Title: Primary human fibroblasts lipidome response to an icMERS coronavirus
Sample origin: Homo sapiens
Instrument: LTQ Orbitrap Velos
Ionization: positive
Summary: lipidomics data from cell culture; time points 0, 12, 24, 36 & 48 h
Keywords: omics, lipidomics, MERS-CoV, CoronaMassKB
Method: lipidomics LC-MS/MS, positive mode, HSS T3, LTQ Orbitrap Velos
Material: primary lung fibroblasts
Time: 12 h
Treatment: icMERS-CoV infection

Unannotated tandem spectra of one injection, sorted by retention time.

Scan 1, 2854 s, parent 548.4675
strong (>30%): 493.298 530.547 531.387
medium (5-30%): 374.410 417.394 451.469 457.650 461.534 476.440 488.448 490.362 491.270 503.489 504.493 507.374 539.067 539.987 540.598

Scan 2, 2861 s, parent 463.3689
strong (>30%): 85.022 99.096 141.120 142.098 155.042 156.123 290.157 291.214 304.176 305.169 308.181 309.252 323.242 351.141 445.430 446.236
medium (5-30%): 303.085 322.202

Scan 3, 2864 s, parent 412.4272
strong (>30%): 301.141
medium (5-30%): 171.005 189.016 394.406
weak (<5%): 97.101 119.959 138.881 150.131 172.981 208.156 242.221 252.126 268.001 276.797 326.337 328.035 338.374 386.972

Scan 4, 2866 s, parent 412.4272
strong (>30%): 301.115 394.418 395.379
medium (5-30%): 170.982 349.301 351.342 352.337
weak (<5%): 129.923 158.085 218.122 259.133 265.165 270.280 298.308 326.396 368.421 396.365 403.932

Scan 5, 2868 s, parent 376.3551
strong (>30%): 358.442 359.371
medium (5-30%): 95.065 131.041 135.099 137.051 138.052 198.175 221.994 246.290 257.261 292.178 293.248 302.312 317.146 319.282 331.371 360.187

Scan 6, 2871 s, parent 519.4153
strong (>30%): 501.547
medium (5-30%): 311.231 369.238 393.436 406.886 459.496 461.313 475.396 502.601 510.790
weak (<5%): 271.059 333.195 407.745 431.316 432.802 434.500 476.426 480.488

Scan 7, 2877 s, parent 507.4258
strong (>30%): 462.410
medium (5-30%): 461.553 489.493
weak (<5%): 449.474 460.767 490.534

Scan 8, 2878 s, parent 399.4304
strong (>30%): 299.178 381.313
medium (5-30%): 199.036 255.199 273.203 296.309 311.344 382.341
weak (<5%): 129.017 227.233 259.272 300.202 339.281 343.248 367.267 370.273 371.423 390.814

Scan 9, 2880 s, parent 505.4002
strong (>30%): 487.559
medium (5-30%): 161.184 310.820 417.652 419.781 445.472 447.479 449.381 473.488 486.713 488.491 497.255
weak (<5%): 297.364 339.776 384.245 431.517 454.384 460.508

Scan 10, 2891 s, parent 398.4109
strong (>30%): 97.101 118.059 131.021 156.025 184.916 257.038 280.325 314.208 368.387 370.859 380.391
medium (5-30%): 104.114

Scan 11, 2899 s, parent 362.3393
strong (>30%): 96.102 307.184 328.278 345.331
medium (5-30%): 122.950 125.167 177.148 201.195 208.119 232.238 266.275 300.292 302.114 303.158 306.115 317.198 318.281 346.402

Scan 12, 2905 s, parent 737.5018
strong (>30%): 184.074
medium (5-30%): 156.973 160.836 185.078 188.168 229.163 253.915 280.137 325.794 333.158 365.904 494.886 510.793 552.505 557.660 596.473 639.435

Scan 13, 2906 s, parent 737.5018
strong (>30%): 552.640 596.702
medium (5-30%): 184.093 551.685 639.590 677.558 679.803 719.749 720.659
weak (<5%): 184.975 305.338 453.470 595.759 613.616 652.711 671.814 678.489 702.188

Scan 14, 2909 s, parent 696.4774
strong (>30%): 679.520
medium (5-30%): 640.513 648.518
weak (<5%): 420.341 476.363 584.508 622.482 633.551 639.870 680.298

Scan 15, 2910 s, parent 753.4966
strong (>30%): 183.995 185.188 570.520 694.591 695.590 735.972 736.686
medium (5-30%): 239.175 390.231 393.335 601.709 655.596 679.396 693.591 697.522 706.609 721.495 734.787

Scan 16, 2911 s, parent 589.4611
strong (>30%): 531.525 571.530
medium (5-30%): 211.193 251.212 265.335 327.367 405.443 461.876 475.708 487.440 525.530 529.569 533.483 543.749 544.443 553.599 572.501 581.130

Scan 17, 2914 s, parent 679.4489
strong (>30%): 623.419
medium (5-30%): 183.988 567.361
weak (<5%): 184.988 551.364 607.532 661.660

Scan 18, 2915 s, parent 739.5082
strong (>30%): 184.038 679.616 680.524 721.514
medium (5-30%): 185.052 503.406 513.364 554.599 556.533 598.493 608.569 615.530 624.644 627.533 641.577 663.739 681.661 722.629

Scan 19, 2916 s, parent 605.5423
strong (>30%): 266.228 587.611
medium (5-30%): 149.135 163.122 247.280 281.279 321.400 322.332 323.356 369.118 530.867 531.654 545.615 549.706 561.573 569.409 588.600 596.525

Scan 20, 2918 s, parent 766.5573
strong (>30%): 183.992 625.708 749.669
medium (5-30%): 490.371 512.421 516.495 522.482 581.632 583.524 620.659 625.028 668.434 690.423 706.539 707.599 708.619 731.849 748.814

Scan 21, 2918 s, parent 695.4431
strong (>30%): 221.154 363.172 535.298 591.360
medium (5-30%): 109.101 184.074 193.159 307.110 419.235 479.235 499.261 509.242 555.328
weak (<5%): 137.096 151.112 332.143 443.193 469.227

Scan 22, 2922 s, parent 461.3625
strong (>30%): 85.069 99.047 141.043 155.090 289.107 303.129 307.186
medium (5-30%): 113.044 148.957 321.197
weak (<5%): 83.052 97.111 166.963 443.518

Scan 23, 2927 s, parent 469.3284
strong (>30%): 329.274 451.485 452.445
medium (5-30%): 330.275 409.406 433.416 441.348 450.840 460.776
weak (<5%): 216.233 255.199 273.125 381.282 413.464 423.409 424.466 427.478 445.970

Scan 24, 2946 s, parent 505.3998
strong (>30%): 487.522 488.400
medium (5-30%): 137.057 239.215 266.304 323.202 350.388 410.419 435.716 445.446 447.249 449.359 459.492 460.465 472.516 486.656 489.518 496.953

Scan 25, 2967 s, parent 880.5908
strong (>30%): 184.074 509.205 793.473
medium (5-30%): 96.042 122.083 185.077 195.191 214.894 286.991 321.123 465.235 503.495 544.746 656.739 835.801

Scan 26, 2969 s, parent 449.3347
strong (>30%): 141.097 142.092 289.257 290.180 291.214 308.195 309.192 431.476
medium (5-30%): 85.033 86.092 99.094 100.038 143.119 151.088 389.391 391.391 432.398 440.342

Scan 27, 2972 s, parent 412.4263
strong (>30%): 301.141
medium (5-30%): 171.006 189.016 300.327 394.405 412.424
weak (<5%): 95.936 253.047 273.819 298.331 338.340 339.288 384.419

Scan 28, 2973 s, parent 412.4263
strong (>30%): 301.185 394.398 395.343
medium (5-30%): 338.322 352.342 403.799
weak (<5%): 171.035 188.969 203.138 254.311 283.751 322.089 353.124 354.314 367.333 376.305 396.170 397.266

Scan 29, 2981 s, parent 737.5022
strong (>30%): 552.639 639.584
medium (5-30%): 679.605
weak (<5%): 184.178 345.375 453.342 481.412 499.427 551.596 578.818 596.663 600.599 640.661 661.709 678.606 719.813

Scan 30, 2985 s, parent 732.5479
strong (>30%): 183.972
medium (5-30%): 184.992 186.032 578.661
weak (<5%): 478.323 577.546 714.601 715.617

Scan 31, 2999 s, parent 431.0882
strong (>30%): 342.090 343.043
medium (5-30%): 341.099 359.057 360.076 361.022
weak (<5%): 343.829

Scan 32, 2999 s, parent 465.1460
strong (>30%): 149.045 343.016 344.015 361.026 362.027
medium (5-30%): 150.044 151.042 224.065 225.046 226.045 227.041 269.199 326.986 327.986 342.017 360.030 364.678 432.088

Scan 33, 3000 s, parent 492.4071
strong (>30%): 149.024 270.243 492.409
medium (5-30%): 97.099 115.879 233.173 342.995 385.185 447.186 474.473

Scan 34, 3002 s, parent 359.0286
strong (>30%): 207.029 241.165 294.026 313.177 317.289 340.971 342.000 356.003

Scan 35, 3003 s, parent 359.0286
strong (>30%): 120.961 247.168 261.329 296.187 299.253 341.296 342.371 343.269
medium (5-30%): 117.079 161.000 197.075 221.226 267.333 277.188 295.270 303.171 315.353 331.265

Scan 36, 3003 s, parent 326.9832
strong (>30%): 326.985
weak (<5%): 310.963 311.961

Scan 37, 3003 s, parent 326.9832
strong (>30%): 251.012
medium (5-30%): 121.120 132.957 174.992 177.164 180.110 265.249 267.034 285.286 299.215 308.365 309.244 310.280 318.370
weak (<5%): 98.964 109.048 197.087 218.096

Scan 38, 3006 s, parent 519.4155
strong (>30%): 501.505
medium (5-30%): 183.125 445.472 459.452 461.476 463.499 474.451 502.557 510.726
weak (<5%): 179.096 192.947 263.156 388.420 389.434 393.479 403.106 443.522 477.519

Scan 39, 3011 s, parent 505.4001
strong (>30%): 487.586 496.970
medium (5-30%): 130.120 252.025 305.260 317.293 377.422 379.416 407.486 445.393 447.444 449.387 459.383 461.115 469.276 486.497 488.496 497.592

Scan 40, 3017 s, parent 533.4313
strong (>30%): 515.524
medium (5-30%): 208.186 210.159 272.742 420.685 451.363 461.563 473.578 487.354 488.468 501.402 509.259 514.367 516.478 525.293
weak (<5%): 401.428 447.498 457.474

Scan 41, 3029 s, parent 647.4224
strong (>30%): 535.298 591.360 647.423
medium (5-30%): 479.235

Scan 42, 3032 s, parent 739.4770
strong (>30%): 598.562
medium (5-30%): 597.541 641.569 722.325
weak (<5%): 184.025 599.750 647.565 679.592 680.656 681.596 720.964

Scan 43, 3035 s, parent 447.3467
strong (>30%): 141.067 289.111 307.193
medium (5-30%): 85.074 99.047 148.979 431.099
weak (<5%): 83.118 167.016 429.436

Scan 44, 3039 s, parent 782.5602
strong (>30%): 184.043
medium (5-30%): 185.025 186.013 628.694 723.706
weak (<5%): 262.073 461.515 476.477 527.413 599.645 641.707 695.655 722.971 724.664 764.655 765.672

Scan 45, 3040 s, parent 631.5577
strong (>30%): 345.283 346.290 347.338 613.709
medium (5-30%): 145.034 164.103 176.116 201.129 268.314 271.310 272.229 289.182 290.276 291.247 342.263 556.646 557.577 573.594

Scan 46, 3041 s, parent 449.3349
strong (>30%): 141.044 142.073 290.160 291.138 431.458 433.272
medium (5-30%): 85.054 86.070 99.027 100.045 143.164 289.180 308.214 309.254 391.437 393.396 413.483 432.465

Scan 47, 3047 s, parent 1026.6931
strong (>30%): 540.574 864.643
medium (5-30%): 522.716 702.757 1009.027
weak (<5%): 587.578 635.707 685.030 743.237 754.788 822.952 862.055 865.296 939.895 941.759 967.200 991.124 1008.124

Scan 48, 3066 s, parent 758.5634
strong (>30%): 184.029
medium (5-30%): 184.984 186.028 604.658
weak (<5%): 208.018 475.380 495.546 503.275 504.384 522.484 551.711 573.683 617.444 671.755 699.639 700.760 740.806 741.678

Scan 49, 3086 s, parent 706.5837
strong (>30%): 184.074 185.077
medium (5-30%): 186.078
weak (<5%): 125.000 187.081

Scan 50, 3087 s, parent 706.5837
strong (>30%): 184.017
medium (5-30%): 185.014 186.015 687.672 688.727
weak (<5%): 186.985

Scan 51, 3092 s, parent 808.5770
strong (>30%): 183.998
medium (5-30%): 184.962 185.977 749.585
weak (<5%): 625.670 720.614 748.582

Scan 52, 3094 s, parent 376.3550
strong (>30%): 256.884 299.172 331.382 358.359 359.334
medium (5-30%): 122.969 181.098 184.009 213.942 237.244 271.320 281.108 293.290 316.182 327.295 331.999 341.285 344.329

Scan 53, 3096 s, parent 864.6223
strong (>30%): 679.675 806.693
medium (5-30%): 184.051 235.982 651.787 749.680 779.737 805.889 846.908 847.659
weak (<5%): 393.405 557.650 605.120 680.551 681.538 717.795 766.723 804.926

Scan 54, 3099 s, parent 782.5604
strong (>30%): 183.980
medium (5-30%): 184.995 185.981 261.950 723.556
weak (<5%): 263.096 599.576 722.556 724.363 764.712

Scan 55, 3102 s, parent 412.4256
strong (>30%): 301.184 370.387 394.424 395.412
medium (5-30%): 324.391 352.429 374.323 383.335 404.301
weak (<5%): 123.091 258.148 272.858 345.085 353.303 354.377 357.433 380.798 392.311

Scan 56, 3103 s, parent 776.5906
strong (>30%): 184.073
medium (5-30%): 591.535 635.503
weak (<5%): 95.085 109.101 121.101 125.000 135.117 146.982 185.077 251.237 265.251 325.275 593.457

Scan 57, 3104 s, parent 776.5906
strong (>30%): 591.609
medium (5-30%): 635.635 718.629
weak (<5%): 184.054 577.621 592.220 593.629 717.451 758.760

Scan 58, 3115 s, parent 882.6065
strong (>30%): 183.992 795.555 824.743
medium (5-30%): 186.099 424.778 563.579 570.660 626.401 638.751 699.836 765.843 786.535 796.604 807.643 822.629 823.763 837.417 864.810

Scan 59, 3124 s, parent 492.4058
strong (>30%): 236.230 264.281 474.500
medium (5-30%): 282.277 447.413 462.544
weak (<5%): 228.242 247.194 252.289 254.264 256.288 446.726 475.508

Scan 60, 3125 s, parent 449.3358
strong (>30%): 140.998 142.138 290.150 291.116 431.415
medium (5-30%): 85.094 86.091 99.045 143.150 289.171 307.257 308.240 309.287 376.361 391.349 403.428 404.258 432.508

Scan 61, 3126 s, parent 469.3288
strong (>30%): 329.269 451.480 452.455
medium (5-30%): 171.050 199.174 277.216 315.347 325.349 340.270 409.426 411.484 413.401 423.774 427.439 433.532 434.450 450.661 453.363

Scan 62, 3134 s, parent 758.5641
strong (>30%): 184.000 682.643 700.643
medium (5-30%): 184.988 186.000 520.576 538.569 699.699
weak (<5%): 281.050 503.069 604.679 617.690 698.660 701.272 739.920 740.743 741.563

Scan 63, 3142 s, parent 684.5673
strong (>30%): 264.249 265.232 504.540
medium (5-30%): 266.328 429.031 492.653 505.533 506.595 521.664 522.592 626.588 666.596 667.535
weak (<5%): 256.269 355.190 430.165 495.531 520.547

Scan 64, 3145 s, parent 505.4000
strong (>30%): 487.587
medium (5-30%): 192.876 259.191 265.203 341.872 346.333 379.326 427.430 445.547 447.496 449.498 459.758 460.723 463.484 469.483 486.738 488.536 497.265

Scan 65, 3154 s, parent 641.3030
strong (>30%): 267.239 340.032 624.227
weak (<5%): 151.076 249.312 284.285 622.081 622.711 624.917

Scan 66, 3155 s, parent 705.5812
strong (>30%): 183.994
medium (5-30%): 184.979 185.973 687.675
weak (<5%): 686.836

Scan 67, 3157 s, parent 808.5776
strong (>30%): 184.079
medium (5-30%): 185.044 186.075 726.770 749.697
weak (<5%): 525.539 526.458 623.678 625.717 650.768 654.742 663.521 710.767 721.742 748.823 750.660 790.757 791.689

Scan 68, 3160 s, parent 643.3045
strong (>30%): 267.325 626.224
medium (5-30%): 268.311 269.298 340.039 342.055 624.413
weak (<5%): 137.900 341.180 359.378 627.045

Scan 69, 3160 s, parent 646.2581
strong (>30%): 628.694 629.619 637.531
medium (5-30%): 216.023 225.035 299.179 336.243 341.270 363.306 437.262 475.672 521.170 543.646 586.857 589.362 601.708 611.731 628.043

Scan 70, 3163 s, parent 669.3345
strong (>30%): 545.530
medium (5-30%): 311.309 523.715 542.893 543.753 544.605 611.657 651.794 652.527
weak (<5%): 283.269 298.845 407.956 553.730 571.565 610.903 613.599 623.596 650.795

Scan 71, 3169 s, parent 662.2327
strong (>30%): 184.041 606.547 643.625 644.640
medium (5-30%): 351.219 521.576 544.602 549.368 599.643 602.693 604.462 605.515 611.606 616.501 617.642 626.738 631.970 645.552

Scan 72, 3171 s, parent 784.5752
strong (>30%): 184.002
medium (5-30%): 185.035 185.992 207.929 577.674 630.794 643.759 697.585 725.619
weak (<5%): 262.051 357.354 599.635 643.157 686.688 724.594 726.740 766.683 767.655

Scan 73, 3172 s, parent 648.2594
strong (>30%): 592.541 630.609 631.479
medium (5-30%): 239.235 422.441 455.121 474.678 525.454 535.736 573.601 585.626 586.676 588.101 588.904 591.363 612.791 613.804 639.124

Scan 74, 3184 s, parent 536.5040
strong (>30%): 518.514 519.219
medium (5-30%): 281.064 298.988 385.412 503.067 504.207 520.208
weak (<5%): 282.127 297.139 454.695 478.686 480.499 491.570 494.768 500.478 501.550 527.992
